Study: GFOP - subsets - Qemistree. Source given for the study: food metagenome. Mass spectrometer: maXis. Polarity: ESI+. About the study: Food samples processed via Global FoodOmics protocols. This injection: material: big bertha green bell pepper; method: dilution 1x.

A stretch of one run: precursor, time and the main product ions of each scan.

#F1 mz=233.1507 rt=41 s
     peak_mz    Rel. Int.
-------------------------
     91.0562            9
    117.0348            7
    119.0492           40
    135.0431           11
    140.0057            4
    145.0294           11
    147.0448          100
    148.0454            5
    163.0393           67
    164.0407            5

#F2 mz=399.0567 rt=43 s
     peak_mz    Rel. Int.
-------------------------
    119.0503            7
    147.0437          100
    148.0491            7
    152.0510            8
    153.0178            5
    179.0336           34
    180.0377            5
    180.0984            7
    183.0300           15
    207.0294           14
    216.1275            9
    233.1568            6
    313.1550           11

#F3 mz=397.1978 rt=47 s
     peak_mz    Rel. Int.
-------------------------
    119.0507            6
    147.0450          100
    148.0484           11
    163.0376            9
    167.1159            9
    179.0323            5
    313.1594           12
    343.1694            5

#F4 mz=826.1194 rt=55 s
     peak_mz    Rel. Int.
-------------------------
    188.0715           30
    205.0973           15
    622.0293          100
    623.0316           13

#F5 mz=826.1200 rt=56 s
     peak_mz    Rel. Int.
-------------------------
    188.0707           31
    189.0738            5
    205.0975           18
    622.0291          100
    623.0330           16

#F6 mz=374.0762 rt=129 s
     peak_mz    Rel. Int.
-------------------------
    135.0446           14
    145.0340            8
    163.0386          100
    164.0427           11
    189.0073            7
    231.0205            8
    273.0298           24

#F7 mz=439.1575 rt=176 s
     peak_mz    Rel. Int.
-------------------------
    202.0600           13
    439.1580          100

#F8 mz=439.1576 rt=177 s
     peak_mz    Rel. Int.
-------------------------
    113.0224            5
    185.0404            8
    202.0588           16
    259.0816            5
    439.1587          100

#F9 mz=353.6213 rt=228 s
     peak_mz    Rel. Int.
-------------------------
    120.0835            8
    219.0199            6
    237.0295            5
    287.0555          100
    288.0623           14
    343.0102            6

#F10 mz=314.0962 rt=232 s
     peak_mz    Rel. Int.
-------------------------
     84.0454            6
    105.0344           33
    129.0157            5
    147.0743            6
    149.0604          100
    150.0647           13
    168.0583            5
    196.0940            6
    241.1013            5

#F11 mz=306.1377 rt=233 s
     peak_mz    Rel. Int.
-------------------------
     99.0794            5
    122.0275            4
    139.1139            6
    143.1070            8
    157.0686          100
    158.0708            8
    159.0611            5
    167.1085           12
    185.1192           12
    217.0881            6

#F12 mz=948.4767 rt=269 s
     peak_mz    Rel. Int.
-------------------------
     84.0825            7
    127.0375            4
    144.1022            9
    149.1349            5
    259.0907            3
    306.1562            8
    450.1998           22
    451.2000            7
    466.1960            8
    468.2103           63
    469.2125           18
    470.2285            6
    786.4291           12
    787.4253            9
    948.4821          100

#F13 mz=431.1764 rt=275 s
     peak_mz    Rel. Int.
-------------------------
     81.0706            4
     85.0297            7
     98.9752            6
    107.0873            5
    119.0842            7
    121.1029            7
    127.0401            4
    133.1030            5
    142.9996            4
    145.0484            6
    149.1358            5
    158.9969           12
    161.0147            5
    170.9947            5
    177.0084            9
    189.1655            6
    191.0387            5
    194.9977            5
    200.0418            7
    201.0067           19
    219.0185           53
    237.0295           80
    238.0317            6
    255.0413           15
    261.0297           22
    279.0403          100
    280.0450           11
    357.1738            4

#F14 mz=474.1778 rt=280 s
     peak_mz    Rel. Int.
-------------------------
    121.1029            6
    133.1023            5
    177.0089            4
    189.1659            5
    201.0098            7
    219.0195           24
    237.0299           35
    238.0336            5
    255.0388            7
    261.0298           24
    279.0402          100
    280.0427            7
    297.0502            4
    321.0511           14
    347.0296            4
    389.0409            7

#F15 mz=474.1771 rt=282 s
     peak_mz    Rel. Int.
-------------------------
    121.1012            5
    189.1631            5
    201.0079            9
    219.0187           21
    237.0301           36
    255.0419            4
    261.0301           23
    279.0402          100
    280.0434           10
    297.0505            5
    321.0506           15
    335.0656            4
    389.0416           10

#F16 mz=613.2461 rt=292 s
     peak_mz    Rel. Int.
-------------------------
     85.0290            8
    127.0395            5
    129.0560            5
    159.1164            5
    161.1318            4
    201.0085            4
    215.1781            4
    219.0190           10
    237.0296           12
    261.0305           25
    271.2447            9
    279.0408          100
    280.0453           10
    289.0553            9
    297.0525            4
    321.0494           28
    322.0541            4
    335.0683           13
    347.0317            6
    363.0618            7
    389.0409           30
    407.0517            8
    467.0731           11
    489.2544            8
    611.3065            6

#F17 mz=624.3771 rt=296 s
     peak_mz    Rel. Int.
-------------------------
    306.1570            8
    477.9924            4
    540.0085           11
    622.0317          100
    624.3766            9

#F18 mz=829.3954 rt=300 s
     peak_mz    Rel. Int.
-------------------------
    120.0815            4
    146.0614            7
    250.1568          100
    251.1600           15
    293.1309            5
    310.1932           11
    312.2088            4
    338.1885           14
    356.1990           15
    474.2050            6
    723.3534            7
    829.3954           39

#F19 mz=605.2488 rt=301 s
     peak_mz    Rel. Int.
-------------------------
     85.0299            8
    129.0549            7
    219.0185            9
    237.0298           16
    261.0304           21
    271.2448            7
    279.0401          100
    280.0439            8
    321.0511           25
    335.0670           11
    347.0310            6
    389.0419           25
    407.0515            8
    467.0750           10
    489.2544            8

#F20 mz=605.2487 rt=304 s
     peak_mz    Rel. Int.
-------------------------
     85.0295            6
    129.0562            6
    219.0182            7
    237.0290           14
    261.0295           18
    271.2433            7
    279.0405          100
    280.0428            8
    307.0347            4
    321.0524           30
    322.0553            4
    335.0651           12
    347.0305            6
    389.0406           23
    407.0522            8
    467.0729           11
    489.2552            9

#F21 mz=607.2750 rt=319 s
     peak_mz    Rel. Int.
-------------------------
    243.0486            6
    245.0647           13
    279.0385            6
    287.0382           31
    288.0428            4
    289.0544          100
    290.0573           11
    607.2735           33

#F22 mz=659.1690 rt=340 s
     peak_mz    Rel. Int.
-------------------------
     85.0303           15
     87.0101            5
     97.0298           14
     99.0461            5
    105.0196           33
    109.0293           22
    127.0393          100
    128.0430            6
    145.0509           47
    147.0294            6
    151.0441            4
    159.0294            9
    189.0424           18
    193.0521            5
    211.0643            5
    213.0416           12
    231.0502           55
    232.0617            4
    249.0616           22
    253.0715            5
    271.0843            5
    273.0599           25
    339.0724           10
    357.0873            6
    375.0943            4
    393.1083            4

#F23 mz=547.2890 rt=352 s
     peak_mz    Rel. Int.
-------------------------
    367.2476           58
    368.2475           15
    369.2536            4
    547.2899          100

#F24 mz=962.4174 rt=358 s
     peak_mz    Rel. Int.
-------------------------
    121.1015           12
    129.0548           18
    145.0514            8
    147.1188           11
    149.1318           14
    161.1348           13
    175.1498            9
    189.1660            8
    201.1669            8
    271.2415           13
    279.0412           56
    285.2208            9
    321.0513           46
    335.0681           25
    363.0578            9
    389.0416           38
    395.2592            8
    407.0522           28
    408.0554            8
    431.2792           23
    451.1093           10
    467.0713          100
    468.0754           20
    489.2578           14
    563.2580           25
    725.3168            8
    873.3881            9
    895.1861           12

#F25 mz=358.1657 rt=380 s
     peak_mz    Rel. Int.
-------------------------
     91.0557            8
     97.0294            9
     98.9744           13
    116.9855           12
    119.0170            7
    128.0221            7
    131.0028           20
    147.0329           10
    149.0130           49
    156.0372          100
    158.9965           14
    165.0405            7
    167.0241           20
    177.0060           25
    189.0104            9
    191.0277           21
    203.0196            8
    209.0386            8
    219.0178           10
    228.0616           28
    233.0313           11
    237.0581            9
    277.1424           23
    279.0410            9
    293.0555           16
    311.0675           31
    317.1772           10
    335.1927           22

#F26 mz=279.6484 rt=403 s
     peak_mz    Rel. Int.
-------------------------
     86.0993           12
     98.9862           13
    104.1076           31
    112.9904           13
    122.0396            9
    125.0009           90
    131.0037           15
    136.9311           20
    139.0343           18
    147.0453           11
    154.9442           19
    166.0655           12
    172.9531           11
    180.9598           16
    181.0276           17
    184.0753          100
    198.9670           23
    216.9772           20
    239.0957            9
    240.1017           47

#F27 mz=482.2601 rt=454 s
     peak_mz    Rel. Int.
-------------------------
     95.0856            8
    109.1033            7
    121.1047            6
    135.1162            5
    148.9978           57
    223.0350            9
    263.2430            6
    321.2437            5
    337.2748          100
    338.2759           16

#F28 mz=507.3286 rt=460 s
     peak_mz    Rel. Int.
-------------------------
    507.2438           11
    507.3320          100

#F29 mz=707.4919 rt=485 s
     peak_mz    Rel. Int.
-------------------------
    121.1021            2
    147.0432            2
    707.4930          100

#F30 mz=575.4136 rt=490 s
     peak_mz    Rel. Int.
-------------------------
    575.3438            5
    575.4153          100

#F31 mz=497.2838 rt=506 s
     peak_mz    Rel. Int.
-------------------------
    441.2142           11
    494.5671           35
    495.5709           15
    497.2861          100

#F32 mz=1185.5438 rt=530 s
     peak_mz    Rel. Int.
-------------------------
    593.2770          100
    594.2801           35
    595.2808           11

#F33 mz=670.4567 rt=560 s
     peak_mz    Rel. Int.
-------------------------
    287.0554           12
    521.4243            4
    543.3959            8
    649.2584            7
    667.4041           11
    668.4051            7
    670.4579          100

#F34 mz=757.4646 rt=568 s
     peak_mz    Rel. Int.
-------------------------
    137.0600           10
    184.0742          100
    249.1824            6
    277.1802           29
    278.1834            5
    337.2719            4
    613.4484           34
    614.4498           14
    631.4683            5
    755.4590            4

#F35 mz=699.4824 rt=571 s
     peak_mz    Rel. Int.
-------------------------
    151.1512            5
    253.1519            5
    337.1068            6
    384.3365            5
    573.4844           14
    575.5062           10
    599.5092            8
    699.4797          100

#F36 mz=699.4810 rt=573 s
     peak_mz    Rel. Int.
-------------------------
    175.1381            3
    263.2386            4
    573.4913            9
    574.4917            7
    699.4760          100

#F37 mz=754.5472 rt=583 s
     peak_mz    Rel. Int.
-------------------------
    184.0737           43
    618.2169            4
    621.3097            6
    622.3129            5
    752.4898            4
    754.5500          100

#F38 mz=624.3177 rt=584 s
     peak_mz    Rel. Int.
-------------------------
    561.2875           24
    562.2907           10
    621.3085          100
    622.0297           34
    622.3118           51

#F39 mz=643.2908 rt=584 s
     peak_mz    Rel. Int.
-------------------------
    149.0007           11
    389.1670            4
    497.4183            7
    519.4008           33
    520.4051           11
    521.4164            2
    617.4030            3
    640.4104           13
    640.9130           10
    641.4140            4
    643.2911          100

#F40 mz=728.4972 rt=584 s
     peak_mz    Rel. Int.
-------------------------
    186.1279            4
    262.2515           10
    263.2420            5
    280.2627           10
    281.2654            4
    298.2755            9
    314.2689            3
    534.4901            5
    552.4975           33
    553.5073            8
    570.5117           10
    599.5103            4
    600.5096            3
    601.5302            3
    728.4982          100

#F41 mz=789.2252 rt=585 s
     peak_mz    Rel. Int.
-------------------------
    184.0749           38
    606.5461            4
    621.3092          100
    622.3141           50
    623.3069           13
    786.6127            6

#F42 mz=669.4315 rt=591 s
     peak_mz    Rel. Int.
-------------------------
    173.1364            8
    287.0552           12
    311.2979            4
    541.3887            5
    545.4240            7
    575.5061            5
    646.4217            8
    667.3262            5
    667.4056           32
    669.4338          100

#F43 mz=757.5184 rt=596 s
     peak_mz    Rel. Int.
-------------------------
     95.0868            5
    184.0738          100
    337.2747            5
    613.4568            5
    629.4413            9
    630.4465            4
    755.4503           26
    757.5165           99

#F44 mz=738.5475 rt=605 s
     peak_mz    Rel. Int.
-------------------------
    121.1032            1
    337.2758            1
    597.4889           28
    598.4943           12
    599.4947            3
    736.5344           16
    738.5493          100

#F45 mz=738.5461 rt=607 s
     peak_mz    Rel. Int.
-------------------------
    597.4886           17
    598.4905            7
    599.4955            2
    736.5322            1
    738.5493          100

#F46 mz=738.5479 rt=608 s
     peak_mz    Rel. Int.
-------------------------
     95.0858            1
    306.2773            1
    337.2744            1
    597.4881           14
    598.4915            6
    599.4924            1
    736.5356            1
    738.5497          100

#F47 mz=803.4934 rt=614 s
     peak_mz    Rel. Int.
-------------------------
     85.0297            4
    107.0844            6
    184.0688            6
    227.0352            4
    249.1015            4
    261.2245            9
    262.2206            5
    335.1504            7
    335.2596           29
    336.2586            8
    337.1436            5
    337.2683            5
    410.1993            6
    497.3099           35
    498.3188           10
    519.3029            7
    520.2971           17
    521.2990           18
    522.2961            7
    571.2431            5
    799.5247           91
    800.4132            6
    800.5256          100
    801.5287           20

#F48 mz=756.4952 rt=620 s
     peak_mz    Rel. Int.
-------------------------
     81.0708            3
    184.0748           28
    185.0747            2
    200.1234            2
    261.2222            4
    262.2271            2
    313.2778           21
    314.2791            5
    335.2588           17
    336.2611            6
    337.2623            2
    573.4894            6
    591.3771            2
    629.4431            4
    733.4882            5
    734.0016            4
    754.5161            2
    756.4900          100

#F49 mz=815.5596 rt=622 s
     peak_mz    Rel. Int.
-------------------------
    117.0921            3
    157.1074            2
    337.1026            5
    447.2938            2
    505.3368            2
    687.6268            3
    813.5062           10
    815.5600          100

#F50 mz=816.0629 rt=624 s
     peak_mz    Rel. Int.
-------------------------
    337.1082            6
    389.2489            3
    505.3414            3
    634.5801            2
    687.6039            3
    687.6417            4
    688.6407            4
    812.5320            2
    813.5116            7
    814.5469           16
    816.0607          100

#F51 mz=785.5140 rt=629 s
     peak_mz    Rel. Int.
-------------------------
     99.0800            1
    157.1215            1
    184.0747            6
    200.1194            2
    229.1391            2
    533.3309            2
    591.3715            2
    649.4081            2
    707.4521            2
    762.5105            3
    763.0132            3
    763.5192            2
    766.4920            2
    783.5635            1
    785.5135          100
